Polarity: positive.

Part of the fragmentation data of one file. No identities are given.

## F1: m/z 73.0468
53.6723 : 1
55.0545 : 45
58.0233 : 1
61.0105 : 17
62.9897 : 7
71.0294 : 5
71.0912 : 2
73.0468 : 100

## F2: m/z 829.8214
413.2009 : 2
816.5615 : 5
816.6860 : 2
816.8146 : 3
816.9407 : 6
817.1911 : 2
820.1942 : 2
820.5659 : 3
822.4392 : 2
824.0640 : 5
824.1969 : 4
825.6959 : 2
827.1965 : 4
827.3159 : 11
827.4418 : 6
827.5688 : 8
827.6893 : 7
829.8216 : 100

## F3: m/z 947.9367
715.3921 : 2
932.9222 : 5
933.0718 : 4
937.3551 : 5
937.8003 : 3
939.6357 : 3
940.0700 : 2
941.4987 : 5
941.6433 : 3
941.7910 : 2
941.9398 : 6
943.5005 : 3
944.2253 : 2
945.4999 : 5
945.7927 : 3
945.9460 : 6
946.0859 : 6
947.9310 : 100

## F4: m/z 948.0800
932.9255 : 3
933.2252 : 2
933.4947 : 3
937.7880 : 2
939.5014 : 2
940.0825 : 3
941.4958 : 3
941.6477 : 2
941.7891 : 2
942.0809 : 2
943.6390 : 2
945.4794 : 3
945.6427 : 5
945.7946 : 7
945.9403 : 2
946.0760 : 2
946.2294 : 3
948.0790 : 100

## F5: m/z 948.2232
715.3978 : 2
932.9401 : 3
933.0631 : 2
933.2222 : 2
933.5031 : 2
939.9283 : 2
941.5015 : 3
941.6488 : 3
941.7952 : 3
942.0770 : 3
943.6420 : 2
945.5018 : 4
945.6472 : 3
945.7938 : 6
945.9327 : 3
946.0827 : 2
946.2402 : 3
948.2233 : 100

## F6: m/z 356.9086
90.9765 : 100
207.1402 : 5
207.9112 : 5
220.9338 : 62
288.9210 : 38
338.9634 : 6

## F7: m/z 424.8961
69.0002 : 37
90.9765 : 100
220.9344 : 44
288.9213 : 46

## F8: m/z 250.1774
59.0494 : 7
98.9843 : 33
174.9925 : 1
194.1174 : 3
195.9974 : 2
222.9627 : 2
232.2057 : 2
250.1777 : 100

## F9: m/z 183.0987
57.3314 : 1
69.2873 : 14
183.0981 : 100

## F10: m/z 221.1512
65.9912 : 4
74.0903 : 5
81.0699 : 6
105.0699 : 5
107.0851 : 5
111.0798 : 5
119.0859 : 4
120.1482 : 5
121.0653 : 5
121.1007 : 5
133.1009 : 6
161.1324 : 5
175.1477 : 6
194.1170 : 6
195.1386 : 6
195.1743 : 5
204.0965 : 8
221.1512 : 100

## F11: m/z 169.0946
51.8995 : 2
70.0017 : 14
76.9666 : 2
76.9821 : 3
94.9113 : 2
105.0816 : 2
111.8724 : 3
113.9327 : 4
152.0686 : 3
169.0943 : 100

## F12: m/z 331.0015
98.9841 : 100
174.9922 : 8
176.9892 : 10
195.1378 : 3

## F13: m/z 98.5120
56.9425 : 100
57.9351 : 21
58.0654 : 88
68.8972 : 4
70.1045 : 7
72.9372 : 28
87.0039 : 25

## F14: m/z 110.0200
57.9993 : 81
60.0077 : 87
61.9024 : 78
63.9664 : 78
77.0375 : 78
88.0698 : 85
90.0199 : 85
91.9900 : 91
95.9351 : 100
106.0618 : 86

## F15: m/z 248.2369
163.1364 : 1
195.1754 : 1
248.2372 : 100

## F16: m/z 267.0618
59.0314 : 100
61.0106 : 36
62.9898 : 3
75.0261 : 48
77.0053 : 4
77.0416 : 76
79.0210 : 10
93.0366 : 28
95.0321 : 3
98.9835 : 28
100.0576 : 4
125.0195 : 3
151.0354 : 6
171.0415 : 5

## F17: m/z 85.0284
55.6383 : 12
61.8547 : 15
71.6965 : 14
85.0285 : 100

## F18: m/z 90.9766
56.4983 : 4
68.4719 : 5
68.7730 : 6
69.0200 : 100
69.5695 : 47
69.5823 : 31
70.3639 : 24
80.5773 : 5
83.2469 : 6

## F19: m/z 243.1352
65.9641 : 1
70.9348 : 2
82.9424 : 1
98.0483 : 1
115.8825 : 1
165.8566 : 1
194.1176 : 3
195.0722 : 1
195.1216 : 2
195.1728 : 2
195.9954 : 3
243.1351 : 100

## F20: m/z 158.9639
69.2224 : 16
90.9765 : 100

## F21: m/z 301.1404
60.0554 : 5
66.0069 : 6
69.8828 : 23
73.0516 : 5
90.9729 : 7
104.1354 : 5
178.7988 : 6
194.1171 : 32
195.1223 : 100
195.9954 : 5
224.8971 : 9
236.2901 : 5
255.8785 : 6
289.0921 : 6

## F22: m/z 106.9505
60.6468 : 37
65.4538 : 43
88.0308 : 40
97.2003 : 100

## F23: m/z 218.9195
97.0281 : 19
97.9367 : 16
194.1017 : 24
195.0876 : 100
195.9973 : 21
196.0684 : 19
203.1437 : 36

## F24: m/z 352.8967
132.9650 : 43
135.0794 : 44
177.0243 : 100
194.0323 : 52
195.0871 : 47

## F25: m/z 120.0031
56.0497 : 52
74.0600 : 100
84.0443 : 4
102.0544 : 15

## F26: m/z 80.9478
53.0388 : 99
56.4496 : 19
70.0949 : 100

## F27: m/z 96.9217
53.9473 : 14
65.7982 : 13
69.0333 : 100
70.4081 : 41

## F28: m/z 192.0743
58.6473 : 18
70.3977 : 100
81.5069 : 16
127.8525 : 21

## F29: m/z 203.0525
97.0279 : 100
111.3482 : 76

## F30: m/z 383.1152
69.7710 : 31
81.1508 : 5
83.7979 : 5
91.3300 : 5
120.0864 : 6
203.0519 : 100
